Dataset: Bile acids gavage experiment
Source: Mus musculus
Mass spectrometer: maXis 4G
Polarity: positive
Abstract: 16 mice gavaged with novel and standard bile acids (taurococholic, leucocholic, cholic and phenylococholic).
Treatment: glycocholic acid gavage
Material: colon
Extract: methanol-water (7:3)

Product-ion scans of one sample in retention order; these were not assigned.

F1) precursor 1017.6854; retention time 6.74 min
```text
1017.685,7211
625.451,353
600.437,117
599.435,319
545.335,176
544.332,395
536.361,147
525.361,114
524.358,518
523.357,2685
522.352,9999
518.319,128
510.350,170
504.343,238
498.344,471
497.340,2444
496.337,9076
478.326,220
184.074,1031
104.111,876
```

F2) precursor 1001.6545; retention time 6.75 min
```text
544.335,129
524.358,484
523.355,2741
522.352,9999
504.343,205
496.337,110
482.354,153
481.345,380
480.341,1345
184.075,379
104.111,337
```

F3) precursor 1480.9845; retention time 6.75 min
```text
1047.701,210
1046.730,335
1045.712,1485
1044.705,6308
1044.518,151
1043.702,9999
1043.572,215
1041.677,153
1040.704,235
1020.646,192
1019.684,279
1018.709,266
1017.682,212
1003.763,251
1003.655,432
1003.591,192
1002.695,775
1002.655,859
1001.678,2373
976.636,148
545.334,148
525.364,184
524.361,634
523.355,1961
522.460,174
522.350,7714
518.324,184
496.337,437
480.363,159
```

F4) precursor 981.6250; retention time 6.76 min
```text
979.686,169
977.686,397
976.690,169
547.353,459
546.345,810
546.277,204
545.339,2115
544.337,9999
540.363,162
524.355,663
523.359,779
523.201,151
522.353,2483
519.330,202
518.319,528
505.341,264
504.334,319
503.332,643
503.266,171
502.322,1043
499.344,140
498.349,359
497.338,2004
497.280,151
496.340,1687
486.268,535
485.259,730
483.361,253
482.350,506
481.348,532
481.292,200
480.338,923
365.302,302
184.074,1023
105.116,266
104.109,1116
```

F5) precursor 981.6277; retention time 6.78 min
```text
978.705,453
977.696,583
546.352,862
545.339,4050
544.335,9999
533.337,352
532.342,506
525.361,409
524.359,809
523.351,1760
522.353,4799
520.321,312
519.326,862
518.320,1169
511.361,421
504.341,474
503.327,3127
502.322,8359
499.347,643
498.338,3286
497.339,2912
496.338,4331
486.291,352
486.258,295
485.264,838
482.347,1307
481.351,1618
480.342,3010
462.298,283
443.256,1246
365.311,356
267.288,271
240.094,263
185.074,562
184.079,1905
104.112,2416
```

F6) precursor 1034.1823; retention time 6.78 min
```text
1032.633,515
1031.702,5551
1031.553,273
1024.651,397
1023.668,432
997.680,286
597.361,744
596.366,1640
594.368,381
592.342,197
546.340,359
545.339,1373
544.335,4096
544.261,267
525.373,216
524.353,989
524.302,394
523.352,4455
522.352,9999
522.271,296
521.737,203
518.321,998
512.333,194
511.351,413
510.354,2666
508.359,210
504.343,219
502.319,397
496.336,1516
496.263,305
481.329,378
480.333,525
438.299,668
270.107,235
184.076,588
104.112,642
```

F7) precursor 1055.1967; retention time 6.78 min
```text
1053.693,2234
1053.606,384
1052.718,607
1051.708,540
1044.716,655
1043.727,787
1040.711,366
1001.668,511
597.371,774
573.364,1063
572.365,2390
546.279,625
545.338,2036
544.333,5917
544.256,360
532.336,384
530.320,408
524.363,823
523.358,3986
523.240,354
522.354,9999
518.312,1003
518.262,378
502.334,817
496.328,456
482.348,679
481.342,2090
481.304,2192
480.346,4204
480.305,4714
480.266,354
440.262,384
339.299,396
184.074,420
104.112,378
```

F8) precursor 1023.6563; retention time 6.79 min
```text
1023.670,559
1021.727,142
1020.701,214
1019.683,461
1018.682,146
572.373,258
548.363,179
547.353,134
546.352,615
546.282,304
545.336,2700
544.334,9999
532.331,412
525.361,213
524.360,1390
523.358,1621
522.354,2605
519.318,245
518.320,796
504.332,233
503.327,342
502.321,2245
498.342,1022
497.341,2397
496.338,3549
486.262,233
485.263,1061
481.341,199
480.343,970
478.321,169
459.244,155
443.256,166
339.286,132
184.074,1503
105.111,138
104.111,3257
```

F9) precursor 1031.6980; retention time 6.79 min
```text
1031.699,1733
1027.661,195
613.450,249
597.396,215
597.350,414
596.363,751
594.361,173
548.365,573
547.365,205
546.340,439
545.343,983
544.337,3437
536.367,183
533.332,183
532.328,629
524.358,685
523.355,2060
522.353,9999
519.344,239
518.321,1034
512.359,322
511.361,1214
510.352,3410
504.333,305
502.297,422
497.341,368
496.336,1413
486.261,178
485.262,331
480.342,817
460.250,190
459.248,254
438.293,716
185.089,178
184.074,2961
104.111,2544
```

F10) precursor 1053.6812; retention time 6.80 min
```text
640.320,416
626.411,416
619.351,533
594.362,360
574.330,372
573.368,980
573.322,422
572.373,2407
555.352,372
546.343,1042
545.338,2661
544.335,9999
536.363,639
533.351,577
532.341,2003
530.312,670
524.364,1371
523.356,5048
522.354,9311
518.329,1048
511.375,384
502.314,428
497.329,676
496.333,738
485.264,843
481.339,998
481.304,422
480.305,3759
462.302,440
445.289,471
438.292,645
339.283,1166
313.281,509
216.062,726
184.074,2140
104.111,3759
```

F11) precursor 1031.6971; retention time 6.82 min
```text
1031.700,1074
1028.674,308
1027.703,232
596.368,311
595.353,230
595.267,260
572.368,664
570.355,220
549.374,396
548.368,1051
546.328,275
545.341,503
544.334,3462
533.328,210
532.333,467
524.367,409
523.353,3039
522.352,9999
519.333,275
518.321,1609
512.357,227
511.356,967
510.356,2937
508.340,308
504.350,237
502.279,374
496.331,685
486.259,215
485.269,253
480.342,293
464.312,379
459.249,268
419.252,237
365.300,457
184.074,3178
104.112,2712
```

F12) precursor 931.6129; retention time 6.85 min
```text
544.330,147
522.351,161
518.319,114
497.339,255
496.339,1058
470.315,146
469.310,973
468.306,4733
467.333,171
466.318,1084
465.314,4614
464.312,9999
451.306,172
450.295,939
448.302,130
447.306,345
446.301,835
421.269,111
407.255,196
390.271,159
328.295,319
327.287,1698
311.311,276
310.306,646
293.300,291
292.299,765
216.065,240
198.052,309
173.022,215
155.014,132
104.113,133
```

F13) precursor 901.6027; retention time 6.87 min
```text
622.269,178
544.330,692
528.332,226
518.317,380
496.343,514
485.262,184
466.322,457
465.316,3127
464.312,9999
448.310,282
447.308,454
446.301,422
440.301,294
439.295,956
438.296,5834
421.277,371
420.281,823
390.283,205
311.316,223
310.684,193
310.311,992
292.295,1096
285.293,330
284.302,609
267.287,345
266.281,767
198.055,235
173.022,294
155.012,327
142.031,377
104.111,336
```

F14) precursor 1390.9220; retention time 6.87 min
```text
929.630,132
928.623,577
927.621,1144
468.306,351
466.317,323
465.315,2259
464.311,9999
```

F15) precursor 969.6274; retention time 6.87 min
```text
544.332,262
532.339,201
523.359,206
522.357,634
518.323,459
511.355,1344
510.354,9999
510.291,428
509.376,2209
509.276,452
508.373,8310
508.275,1360
507.323,1992
506.322,8227
503.333,242
502.327,459
502.288,538
496.341,420
492.335,340
488.305,1152
487.302,413
486.289,1095
481.347,200
480.354,278
465.311,796
464.313,4956
446.310,242
443.255,231
366.303,388
365.304,2910
310.308,199
292.297,237
291.268,245
216.068,207
184.074,1582
104.112,1249
```

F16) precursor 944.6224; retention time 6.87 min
```text
544.333,671
522.357,351
511.360,308
510.359,1671
508.375,330
506.323,410
502.298,252
487.287,278
486.293,2096
483.355,192
482.354,567
481.344,3239
481.312,2357
480.338,9999
480.312,9413
480.237,246
478.311,233
468.306,352
465.314,2301
464.312,7074
463.298,867
462.299,1494
446.301,690
443.248,451
438.307,224
419.255,446
340.287,845
339.286,4624
327.283,248
311.326,222
310.305,358
308.292,280
292.302,517
216.062,345
184.073,490
104.111,366
```

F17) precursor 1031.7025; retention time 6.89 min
```text
1031.709,3139
1029.732,270
1028.657,297
1027.675,263
625.458,254
613.450,287
572.370,1012
571.370,300
570.348,845
549.371,483
548.370,775
544.336,551
533.335,785
532.333,1827
524.359,661
523.357,2717
522.354,8554
519.328,449
518.321,923
512.365,585
511.356,2600
510.354,9999
509.375,326
508.378,1223
506.356,616
506.329,392
504.342,334
497.337,259
496.340,344
492.346,432
485.262,211
464.320,319
464.293,200
459.240,211
184.074,1626
104.112,1686
```

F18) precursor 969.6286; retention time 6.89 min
```text
533.337,114
532.330,305
522.348,102
511.354,1192
510.354,9999
510.257,114
509.376,263
509.276,103
508.373,1310
508.275,194
507.356,453
507.322,283
507.272,178
506.354,1593
502.298,192
496.326,116
492.342,229
488.310,105
487.298,133
486.294,287
465.307,104
464.315,505
365.302,328
184.074,834
104.110,570
```

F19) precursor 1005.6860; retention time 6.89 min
```text
1005.685,2507
599.446,229
570.357,336
549.365,262
548.369,667
546.345,336
545.334,581
544.334,2536
533.338,424
532.334,1079
528.339,257
524.300,217
523.355,748
522.350,2842
518.315,1070
512.359,539
511.354,3127
511.277,211
510.352,9999
510.272,296
509.379,632
508.378,1385
507.360,435
506.356,512
498.345,901
497.342,3244
496.337,9872
492.342,329
486.294,236
481.342,408
480.344,496
480.303,217
479.326,262
464.305,352
184.075,2605
104.111,2507
```

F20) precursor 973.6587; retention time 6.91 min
```text
570.349,101
548.368,154
532.336,129
522.353,225
512.353,316
511.355,3213
510.353,9999
509.374,159
508.370,721
508.276,118
507.357,546
506.357,1548
497.339,164
496.335,734
492.349,255
488.315,106
486.288,130
480.340,170
465.312,130
464.306,481
366.311,104
365.301,220
184.074,933
104.111,740
```

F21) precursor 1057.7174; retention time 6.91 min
```text
1057.718,2287
1055.749,224
1054.743,376
1054.702,370
1053.698,327
651.465,155
613.453,163
596.297,208
572.371,207
571.353,511
570.350,1067
551.377,177
550.377,1016
549.373,3408
548.367,9999
548.278,171
544.338,324
533.341,251
532.335,1008
530.359,262
528.339,149
522.347,359
518.317,270
512.354,318
511.357,1304
510.352,5288
509.376,173
508.381,485
507.362,1062
506.360,2021
496.343,170
492.346,288
464.320,214
184.074,1190
105.114,145
104.110,1328
```

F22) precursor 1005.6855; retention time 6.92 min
```text
1005.682,1831
1003.695,446
1002.700,338
1001.684,451
571.351,691
570.349,1888
549.363,521
548.374,2138
546.300,274
545.353,408
544.333,1647
532.334,636
529.331,331
528.334,648
524.356,473
524.297,262
523.361,609
522.352,3589
519.324,377
518.320,1538
511.356,1389
510.351,4511
508.370,425
507.360,1003
506.354,2846
502.319,355
498.339,542
497.339,2502
496.339,9999
485.261,305
480.307,708
478.318,571
465.316,362
339.287,602
184.074,2146
104.110,1565
```

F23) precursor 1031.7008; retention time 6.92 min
```text
1031.702,1356
1028.703,613
1027.677,601
572.374,393
571.352,1124
570.350,5175
550.366,703
549.370,4011
548.369,8554
546.340,430
545.341,751
544.334,1284
536.371,425
533.335,473
532.340,1277
530.351,440
528.341,1561
524.361,1019
523.353,2922
522.352,9999
520.327,378
519.326,475
518.316,1266
511.356,1597
511.271,443
510.350,7338
508.373,821
507.357,705
507.320,446
506.360,3676
504.339,503
496.336,939
480.336,886
464.320,578
184.074,2983
104.111,3220
```

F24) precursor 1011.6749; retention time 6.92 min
```text
572.371,136
571.377,115
570.355,267
550.376,458
550.280,108
549.372,3108
548.368,9999
545.337,163
544.335,635
533.336,117
532.337,453
531.362,126
530.360,511
529.337,119
528.346,361
524.289,109
522.353,231
518.313,268
511.364,272
510.351,2573
509.375,133
508.372,367
507.360,943
507.273,185
506.354,3164
502.320,192
497.339,153
496.336,269
489.313,120
488.306,127
464.308,124
459.241,168
365.299,195
185.075,151
184.074,1410
104.110,1473
```

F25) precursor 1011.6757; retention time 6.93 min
```text
571.345,190
570.355,379
550.375,468
550.277,169
549.370,2895
548.368,9999
546.350,210
546.276,308
545.341,122
544.332,463
533.364,153
532.332,373
530.356,423
529.336,201
529.306,197
528.340,832
523.358,400
522.351,260
518.326,250
511.344,237
510.347,1423
508.368,550
508.316,137
507.361,987
506.355,3249
497.335,119
496.342,278
496.316,162
488.306,137
485.257,124
459.248,161
365.304,253
339.287,211
191.186,119
184.072,381
104.111,904
```

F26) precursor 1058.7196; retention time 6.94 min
```text
1058.717,1442
1055.735,677
596.366,813
594.395,796
594.362,1131
574.312,654
572.361,2231
571.362,2876
570.350,5600
553.327,574
550.379,1258
550.342,558
549.373,7499
548.370,9999
545.315,613
544.331,1147
538.218,590
533.334,1793
532.336,2597
528.334,2358
523.360,908
522.353,1195
518.315,1888
511.358,2199
510.353,7074
510.273,605
509.372,972
508.377,796
507.363,3227
506.353,2398
496.344,1227
486.291,1195
469.265,574
464.312,3122
184.076,3935
104.110,4389
```

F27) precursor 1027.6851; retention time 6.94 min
```text
1027.693,978
571.370,893
570.352,1597
567.347,508
566.351,1297
549.370,2170
548.367,7699
546.351,1213
545.333,1662
544.328,5000
533.336,1075
532.333,2895
530.345,528
528.347,1421
524.350,717
523.358,2861
522.353,9999
520.367,528
520.322,704
519.322,1448
518.318,5898
510.352,2678
508.371,1160
507.357,1467
506.359,6845
497.346,652
496.336,1597
485.261,521
481.352,808
480.344,619
473.258,1030
459.229,808
280.299,521
185.078,495
184.072,3435
104.110,4445
```

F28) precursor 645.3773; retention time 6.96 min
```text
590.343,542
562.333,429
561.338,1168
560.332,1972
544.338,331
542.332,884
483.329,247
343.312,473
342.309,2448
341.302,9999
294.078,539
268.060,258
250.041,593
225.121,266
224.107,298
220.038,1339
207.117,513
206.103,2380
195.114,349
193.079,262
190.098,466
189.097,677
188.092,7177
173.027,320
171.090,360
170.079,702
168.094,357
153.072,284
152.070,673
151.088,313
140.073,1175
135.097,276
134.062,746
122.066,357
106.069,706
92.058,284
```

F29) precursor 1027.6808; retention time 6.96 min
```text
745.191,388
625.137,493
570.349,3181
566.348,826
549.372,2741
548.368,9999
548.297,810
546.282,629
545.342,804
545.276,416
544.334,3618
533.358,394
532.334,1100
530.349,503
529.346,706
523.361,564
522.354,3737
519.330,1199
518.320,3513
512.291,394
512.234,383
510.355,498
508.383,690
507.369,399
506.360,1445
504.333,503
497.342,1149
496.333,1626
494.314,569
480.347,657
478.328,383
464.321,487
459.247,493
184.075,2052
184.052,635
104.112,2983
```

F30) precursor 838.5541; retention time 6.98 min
```text
627.340,287
570.354,499
562.278,306
545.334,395
544.332,1039
520.325,626
519.316,2116
518.322,9999
518.233,343
516.357,273
516.302,367
510.383,287
485.260,353
480.343,287
469.198,296
460.244,691
459.246,1872
353.298,273
133.092,315
104.109,3691
```

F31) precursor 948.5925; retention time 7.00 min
```text
581.171,278
570.350,355
548.375,299
544.334,466
532.321,285
528.345,393
522.354,456
518.314,431
511.367,261
511.272,247
510.352,789
507.270,574
496.356,355
487.307,435
486.282,504
468.305,379
466.311,396
465.314,3752
464.312,9999
460.278,462
447.292,285
446.297,577
438.287,299
425.243,233
421.280,236
363.285,386
327.293,563
313.268,393
310.310,772
293.300,511
292.301,1172
198.052,591
184.071,278
173.021,536
124.023,299
104.108,254
```

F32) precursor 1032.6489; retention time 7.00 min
```text
688.324,188
598.383,256
571.355,429
570.346,1611
558.353,230
550.384,517
550.308,358
549.375,2890
548.367,9999
546.276,554
545.336,745
544.336,887
543.359,207
536.367,216
532.313,196
530.348,301
528.331,301
524.356,335
524.285,296
523.359,739
522.352,1017
518.324,364
510.355,815
508.359,236
507.267,190
506.358,244
496.341,463
485.261,188
464.315,276
365.302,372
225.093,188
184.074,1404
162.144,219
130.089,199
106.053,193
104.109,963
```

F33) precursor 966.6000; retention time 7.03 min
```text
484.330,159
483.325,720
482.322,2856
480.305,273
464.315,153
449.267,166
343.309,255
342.307,2783
341.303,9999
339.287,105
314.268,152
313.270,976
310.311,134
216.062,144
```

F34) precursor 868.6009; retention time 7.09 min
```text
548.359,685
547.352,2851
546.350,9999
545.343,114
544.328,378
524.362,129
489.288,203
488.281,1002
487.278,2788
485.267,160
341.305,399
184.074,268
146.985,652
104.112,370
86.102,202
```

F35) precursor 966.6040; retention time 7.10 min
```text
548.358,733
547.355,3593
546.350,8134
527.290,526
526.379,496
525.378,1874
524.363,1318
490.311,600
489.299,489
488.270,518
487.277,2044
484.331,933
483.332,1193
482.318,7446
482.273,666
480.353,533
480.308,585
464.281,482
342.306,3918
341.302,9999
339.286,778
313.273,1697
186.082,444
184.076,1911
```

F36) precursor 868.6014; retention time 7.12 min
```text
548.351,709
547.352,2636
546.351,9999
544.333,471
524.372,206
489.279,117
488.278,776
487.277,2435
341.307,245
184.074,284
146.983,679
104.109,134
86.103,257
```

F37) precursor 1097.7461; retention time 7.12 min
```text
1097.746,3310
1095.747,334
1075.985,268
1069.723,423
711.407,301
692.502,301
656.338,278
627.486,574
619.378,324
615.340,273
614.359,536
610.294,287
596.367,1157
588.410,273
576.391,945
575.392,1957
574.386,6489
570.381,296
561.321,329
560.327,292
558.360,306
548.363,390
547.353,574
546.350,3232
538.397,329
525.372,3283
524.372,9999
524.296,522
522.356,983
507.355,362
487.277,292
482.324,597
465.324,292
185.069,602
184.073,7729
104.112,1274
```

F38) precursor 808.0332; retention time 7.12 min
```text
716.313,509
596.361,599
574.390,779
547.358,1354
546.353,9999
545.320,583
544.333,960
524.367,525
522.340,517
518.317,911
509.279,517
490.325,623
487.284,1034
485.320,722
483.325,517
482.324,6054
464.319,533
455.178,558
342.301,632
341.307,583
185.074,484
184.072,3576
177.100,574
104.109,845
```

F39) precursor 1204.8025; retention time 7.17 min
```text
966.655,172
965.649,777
964.645,2234
963.640,3996
484.326,426
483.323,2773
482.321,9999
465.317,101
464.310,298
341.303,129
```

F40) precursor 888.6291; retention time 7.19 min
```text
546.342,116
484.328,426
483.325,2680
482.321,9999
465.313,576
464.310,2351
421.266,435
343.306,167
342.306,1144
341.303,5165
310.308,145
216.062,422
```
